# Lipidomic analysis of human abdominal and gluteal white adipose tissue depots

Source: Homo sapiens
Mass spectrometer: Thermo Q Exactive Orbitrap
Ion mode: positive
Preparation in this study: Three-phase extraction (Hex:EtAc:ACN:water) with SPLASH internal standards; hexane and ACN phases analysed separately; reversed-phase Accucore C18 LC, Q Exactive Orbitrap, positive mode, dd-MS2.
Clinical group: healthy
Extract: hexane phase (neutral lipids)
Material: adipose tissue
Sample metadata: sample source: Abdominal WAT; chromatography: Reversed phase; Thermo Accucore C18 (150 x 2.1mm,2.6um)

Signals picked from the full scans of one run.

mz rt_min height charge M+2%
584.474 24.10 2.0e5 - -
1019.826 24.10 1.8e5 - -
943.747 24.14 7.1e5 1 41
1021.765 24.14 7.0e5 1 -
923.806 24.14 5.6e5 1 -
551.505 24.14 5.3e5 1 -
952.890 24.14 5.2e5 1 -
986.806 24.14 4.8e5 - -
881.696 24.14 3.4e5 - -
1079.723 24.14 1.9e5 - -
740.676 24.14 1.7e5 - -
880.950 24.19 9.6e5 1 -
880.719 24.19 8.8e5 - -
977.852 24.19 8.6e5 1 -
1089.752 24.19 3.9e5 1 -
1036.928 24.19 3.5e5 1 -
797.744 24.19 3.4e5 - -
1059.855 24.19 3.1e5 - -
766.693 24.19 2.3e5 - -
1011.735 24.19 2.1e5 - -
670.562 24.19 1.7e5 - -
841.763 24.23 5.7e5 1 -
396.368 24.23 3.1e5 - -
283.264 24.23 3.0e5 - -
309.228 24.23 2.9e5 - -
834.757 24.23 2.2e5 - -
942.886 24.27 1.5e6 1 -
847.813 24.27 1.3e6 1 24
1017.882 24.27 7.0e5 1 -
1183.061 24.27 5.5e5 1 -
795.728 24.27 4.0e5 - -
870.757 24.27 3.4e5 - -
593.550 24.27 3.1e5 - -
1067.011 24.27 2.9e5 1 -
916.790 24.27 2.9e5 - -
896.772 24.27 2.7e5 - -
1188.015 24.27 1.9e5 - -
686.202 24.27 1.5e5 - -
1010.911 24.32 1.2e6 - -
968.902 24.32 7.7e5 1 -
300.290 24.32 3.0e5 - -
891.822 24.32 2.9e5 - -
826.777 24.32 1.8e5 - -
572.489 24.32 1.7e5 - -
307.191 24.32 1.7e5 - -
252.997 24.32 1.5e5 - -
941.795 24.36 1.2e6 1 -
920.769 24.36 4.7e5 - -
993.810 24.36 4.6e5 1 -
920.942 24.36 4.2e5 - -
544.459 24.36 3.9e5 - -
792.709 24.36 3.4e5 - -
904.756 24.36 2.6e5 - -
768.708 24.36 2.5e5 - -
898.789 24.41 1.7e6 - -
897.788 24.41 1.5e6 - -
584.526 24.41 4.8e5 - -
702.865 24.41 2.7e5 - -
864.765 24.41 2.3e5 - -
1189.017 24.41 2.1e5 - -
439.383 24.41 1.5e5 - -
1157.042 24.45 1.5e6 1 -
878.855 24.45 8.1e5 1 -
876.836 24.45 3.9e5 - -
760.823 24.45 2.0e5 - -
640.587 24.45 1.9e5 - -
516.427 24.49 1.1e6 - -
960.765 24.49 4.1e5 1 -
1023.811 24.49 3.3e5 - -
1101.829 24.49 2.9e5 1 -
857.755 24.49 2.7e5 1 -
350.327 24.49 2.2e5 - -
314.278 24.49 1.5e5 - -
365.106 24.49 1.5e5 - -
1033.839 24.54 1.1e6 1 25
1161.999 24.54 5.3e5 1 34
661.613 24.54 5.0e5 1 -
890.819 24.54 4.7e5 - -
1105.010 24.54 4.5e5 1 -
904.870 24.54 3.9e5 1 -
1032.954 24.54 3.8e5 1 -
1050.827 24.54 3.7e5 1 -
1040.997 24.54 2.4e5 - -
393.291 24.54 2.0e5 - -
527.436 24.54 2.0e5 - -
504.390 24.54 1.8e5 - -
344.228 24.54 1.5e5 - -
820.740 24.58 1.4e6 - -
821.797 24.58 6.8e5 1 -
859.753 24.58 3.5e5 - -
1026.940 24.58 3.0e5 1 -
1169.816 24.58 2.6e5 - -
647.384 24.58 1.5e5 - -
308.280 24.58 1.3e5 - -
970.917 24.63 1.5e6 1 -
949.857 24.63 7.8e5 1 -
1008.843 24.63 7.3e5 - -
921.827 24.63 5.4e5 1 -
975.871 24.63 2.7e5 - -
852.841 24.67 5.1e5 1 -
517.431 24.67 3.4e5 - -
293.197 24.67 1.9e5 - -
523.473 24.67 1.6e5 - -
342.373 24.67 1.4e5 - -
1131.026 24.72 9.5e5 1 -
1135.980 24.72 3.3e5 1 -
600.469 24.72 2.2e5 - -
792.671 24.72 1.4e5 - -
934.961 24.76 1.2e6 1 -
837.774 24.76 2.3e5 - -
846.756 24.81 1.5e6 - -
633.582 24.81 9.1e5 1 -
878.857 24.81 8.0e5 - -
997.798 24.81 6.5e5 1 41
1075.808 24.81 5.4e5 1 -
1024.818 24.81 4.7e5 1 -
635.598 24.81 4.3e5 - -
1006.940 24.81 3.9e5 1 -
860.771 24.81 2.9e5 1 -
1143.791 24.81 2.6e5 - -
674.413 24.81 2.1e5 - -
1144.812 24.81 2.0e5 - -
536.166 24.81 1.8e5 - -
760.220 24.81 1.4e5 - -
285.206 24.81 1.4e5 - -
605.552 24.85 7.7e5 1 -
810.754 24.85 1.8e5 - -
1038.938 24.89 4.6e5 1 -
759.224 24.89 1.8e5 - -
866.814 24.89 1.5e5 - -
340.293 24.89 1.4e5 - -
895.811 24.94 9.9e5 1 -
610.542 24.94 4.8e5 - -
1171.056 24.94 2.4e5 - -
808.741 24.94 1.6e5 - -
385.179 24.94 1.6e5 - -
923.841 24.98 1.5e6 1 19
946.875 24.98 8.6e5 - -
995.840 24.98 6.5e5 1 -
586.542 24.98 2.3e5 - -
619.603 24.98 1.8e5 - -
951.832 24.98 1.7e5 - -
558.858 24.98 1.6e5 - -
1005.884 25.03 9.5e5 1 23
1040.959 25.03 8.1e5 1 44
1069.027 25.03 4.2e5 1 -
1185.077 25.03 3.7e5 1 -
1036.874 25.03 2.6e5 - -
371.163 25.07 3.2e5 - -
952.837 25.07 1.9e5 - -
425.135 25.07 1.8e5 - -
909.789 25.12 9.2e5 1 -
579.536 25.12 2.7e5 - -
558.511 25.12 1.7e5 - -
388.343 25.12 1.4e5 - -
607.567 25.16 1.6e6 1 -
981.808 25.16 9.4e5 1 27
970.916 25.16 8.9e5 1 -
556.443 25.16 2.8e5 - -
971.778 25.16 2.7e5 1 -
980.921 25.16 2.5e5 - -
1049.795 25.16 2.4e5 - -
343.132 25.16 2.1e5 - -
425.365 25.16 1.4e5 - -
794.725 25.21 7.4e5 - -
1159.058 25.21 6.7e5 1 38
1043.013 25.21 5.5e5 1 -
1164.012 25.21 3.2e5 1 -
637.561 25.21 1.6e5 - -
337.274 25.21 1.5e5 - -
864.839 25.25 6.4e5 1 -
613.561 25.25 4.8e5 - -
969.826 25.25 3.8e5 1 -
680.482 25.25 3.5e5 - -
869.794 25.25 3.3e5 - -
252.189 25.25 1.6e5 - -
642.533 25.25 1.3e5 - -
528.426 25.25 1.3e5 - -
357.148 25.29 4.3e5 - -
300.217 25.29 1.6e5 - -
651.868 25.29 1.3e5 - -
313.274 25.34 7.1e5 1 -
545.462 25.34 1.4e5 - -
493.122 25.34 1.1e5 - -
920.863 25.38 1.3e6 1 -
663.455 25.38 7.4e5 - -
945.906 25.38 5.9e5 - -
1061.869 25.38 5.3e5 1 -
1133.043 25.38 4.2e5 1 -
925.816 25.38 3.4e5 - -
1137.997 25.38 2.4e5 - -
689.646 25.38 2.4e5 - -
845.743 25.38 1.4e5 - -
275.201 25.38 1.4e5 - -
1017.956 25.43 1.2e6 1 -
1028.957 25.43 6.0e5 1 43
988.843 25.43 4.3e5 1 -
932.903 25.43 2.0e5 - -
604.538 25.43 2.0e5 - -
892.833 25.43 1.7e5 - -
1052.843 25.43 1.4e5 - -
838.785 25.43 1.4e5 - -
336.311 25.43 1.3e5 - -
792.672 25.43 1.2e5 - -
612.558 25.47 1.1e6 - -
977.887 25.47 8.0e5 1 -
799.681 25.47 1.4e5 - -
950.861 25.52 2.4e5 - -
273.262 25.52 1.3e5 - -
358.201 25.52 1.2e5 - -
871.810 25.56 9.8e5 1 -
887.786 25.56 1.5e5 - -
486.380 25.56 1.1e5 - -
927.836 25.61 1.2e6 1 31
906.886 25.61 2.1e5 - -
963.834 25.61 2.0e5 - -
446.348 25.61 1.2e5 - -
272.259 25.65 6.6e5 - -
1035.860 25.65 4.2e5 1 -
267.232 25.65 1.6e5 - -
953.884 25.70 2.0e5 - -
328.358 25.70 1.0e5 - -
439.151 25.74 1.4e5 - -
835.758 25.74 1.1e5 - -
490.375 25.74 1.0e5 - -
918.887 25.79 7.9e5 1 -
948.928 25.79 5.2e5 - -
923.842 25.79 4.4e5 1 -
1047.931 25.79 3.9e5 1 -
1023.873 25.79 2.7e5 - -
1068.990 25.79 1.3e5 - -
571.461 25.79 1.1e5 - -
828.811 25.79 1.1e5 - -
1042.975 25.83 1.2e6 1 30
951.873 25.83 1.1e6 1 -
853.727 25.83 8.6e5 - -
905.761 25.83 7.0e5 - -
436.343 25.83 4.7e5 1 -
897.731 25.83 2.8e5 - -
825.696 25.83 2.7e5 - -
879.743 25.88 1.4e6 - -
883.770 25.88 7.9e5 1 -
877.730 25.88 3.9e5 1 -
799.681 25.88 1.4e5 - -
862.750 25.88 1.3e5 - -
493.124 25.88 1.0e5 - -
895.715 25.97 1.9e5 - -
997.859 26.01 2.6e5 1 -
923.745 26.01 1.7e5 - -
614.567 26.01 1.1e5 - -
709.827 26.01 1.1e5 - -
925.858 26.06 1.1e6 1 18
957.827 26.06 6.4e5 1 -
903.747 26.06 2.3e5 - -
452.235 26.06 1.1e5 - -
439.873 26.11 1.1e5 - -
1037.890 26.15 4.7e5 1 -
898.736 26.15 1.7e5 - -
1161.078 26.15 1.3e5 - -
604.539 26.15 1.2e5 - -
431.918 26.15 1.1e5 - -
1045.989 26.20 1.3e5 - -
325.201 26.24 1.0e5 - -
950.913 26.29 7.7e5 1 23
430.244 26.33 1.2e5 - -
569.435 26.33 1.0e5 - -
712.610 26.33 9.5e4 - -
424.204 26.33 9.3e4 - -
537.397 26.33 9.2e4 - -
894.888 26.38 4.8e5 1 -
955.868 26.38 2.9e5 1 -
899.842 26.38 2.9e5 - -
740.640 26.38 1.0e5 - -
454.294 26.38 8.5e4 - -
1011.874 26.43 7.6e5 1 32
611.186 26.43 2.0e5 - -
772.275 26.43 1.3e5 - -
356.289 26.43 1.0e5 - -
684.805 26.43 1.0e5 - -
269.175 26.43 8.6e4 - -
1030.976 26.52 6.3e5 1 30
1035.932 26.52 2.5e5 1 -
549.415 26.52 1.5e5 - -
587.547 26.52 1.2e5 - -
390.323 26.52 1.1e5 - -
627.541 26.52 1.0e5 - -
446.349 26.52 1.0e5 - -
328.358 26.52 8.9e4 - -
828.715 26.56 2.3e5 - -
946.919 26.56 2.3e5 - -
951.873 26.56 1.4e5 - -
659.289 26.56 1.1e5 - -
388.255 26.56 9.8e4 - -
974.950 26.61 4.9e5 1 -
979.905 26.61 3.2e5 1 -
655.572 26.66 1.0e5 - -
894.865 26.70 1.1e5 - -
969.884 26.75 9.1e5 1 21
855.831 26.75 6.3e5 1 -
319.285 26.75 1.2e5 - -
913.821 26.75 9.7e4 - -
1004.960 26.79 1.5e6 1 26
948.934 26.79 7.9e5 1 -
1009.916 26.79 5.6e5 1 -
953.889 26.79 4.1e5 1 -
1151.107 26.79 3.1e5 1 -
681.485 26.79 1.6e5 - -
478.179 26.79 8.2e4 - -
1049.947 26.84 6.5e5 1 -
868.851 26.84 1.9e5 - -
442.371 26.84 1.3e5 - -
490.376 26.84 1.1e5 - -
344.244 26.84 1.1e5 - -
838.786 26.84 1.0e5 - -
293.174 26.84 9.6e4 - -
932.791 26.84 8.9e4 - -
1071.007 26.88 4.1e5 1 -
549.509 26.88 3.2e5 - -
433.332 26.88 1.9e5 - -
927.822 26.88 1.1e5 - -
257.100 26.88 9.2e4 - -
287.242 26.88 9.0e4 - -
285.299 26.88 8.7e4 - -
1125.092 26.93 2.1e5 - -
665.462 26.93 9.9e4 - -
256.264 26.97 1.8e5 - -
773.276 26.97 8.9e4 - -
978.944 27.02 3.5e5 1 -
280.163 27.02 3.3e5 - -
565.568 27.02 2.1e5 - -
370.129 27.02 2.1e5 - -
686.203 27.02 1.8e5 - -
312.327 27.02 1.7e5 - -
359.860 27.02 1.1e5 - -
835.761 27.02 1.0e5 - -
769.712 27.02 1.0e5 - -
619.354 27.02 9.8e4 - -
606.788 27.02 8.9e4 - -
1023.931 27.06 1.2e6 1 30
854.731 27.06 4.8e5 - -
610.186 27.06 3.5e5 - -
625.238 27.06 2.4e5 - -
699.257 27.06 2.4e5 - -
829.726 27.06 2.3e5 1 -
537.537 27.06 1.3e5 - -
892.836 27.06 1.2e5 - -
871.760 27.06 9.7e4 - -
931.778 27.06 9.2e4 - -
767.697 27.06 8.5e4 - -
1059.007 27.11 3.0e5 1 -
313.098 27.11 1.8e5 - -
287.222 27.11 1.3e5 - -
592.542 27.11 1.2e5 - -
448.351 27.11 1.1e5 - -
411.173 27.15 1.8e5 - -
308.280 27.15 1.4e5 - -
252.051 27.15 1.2e5 - -
258.137 27.15 9.1e4 - -
851.713 27.20 3.0e5 1 -
647.460 27.20 2.1e5 1 -
801.696 27.20 1.2e5 - -
826.778 27.20 1.0e5 - -
282.280 27.20 1.0e5 - -
371.102 27.20 7.9e4 - -
855.742 27.24 8.8e5 1 -
548.505 27.24 8.1e5 - -
827.711 27.24 4.6e5 - -
447.348 27.24 3.4e5 - -
839.836 27.24 1.6e5 - -
826.700 27.24 1.4e5 - -
328.358 27.24 1.2e5 - -
251.186 27.29 9.3e5 - -
312.363 27.29 6.3e5 - -
624.238 27.29 4.3e5 - -
698.256 27.29 3.6e5 - -
1032.992 27.29 3.1e5 1 -
997.916 27.29 2.7e5 1 -
700.256 27.29 1.8e5 - -
388.343 27.29 1.7e5 - -
626.846 27.29 1.0e5 - -
281.843 27.29 8.8e4 - -
476.330 27.29 8.1e4 - -
992.960 27.33 8.0e5 1 25
637.306 27.33 2.1e5 - -
363.254 27.33 1.6e5 - -
845.744 27.33 1.1e5 - -
329.006 27.38 1.5e6 1 -
371.316 27.38 1.1e6 1 -
1073.023 27.38 6.5e5 1 -
496.422 27.38 3.2e5 - -
1077.979 27.38 2.2e5 - -
658.511 27.38 1.9e5 - -
314.147 27.42 3.4e5 - -
420.320 27.42 2.2e5 - -
1153.124 27.42 1.8e5 - -
427.847 27.42 1.6e5 - -
647.385 27.42 1.5e5 - -
933.795 27.47 1.0e5 - -
773.276 27.47 8.2e4 - -
319.225 27.47 7.8e4 - -
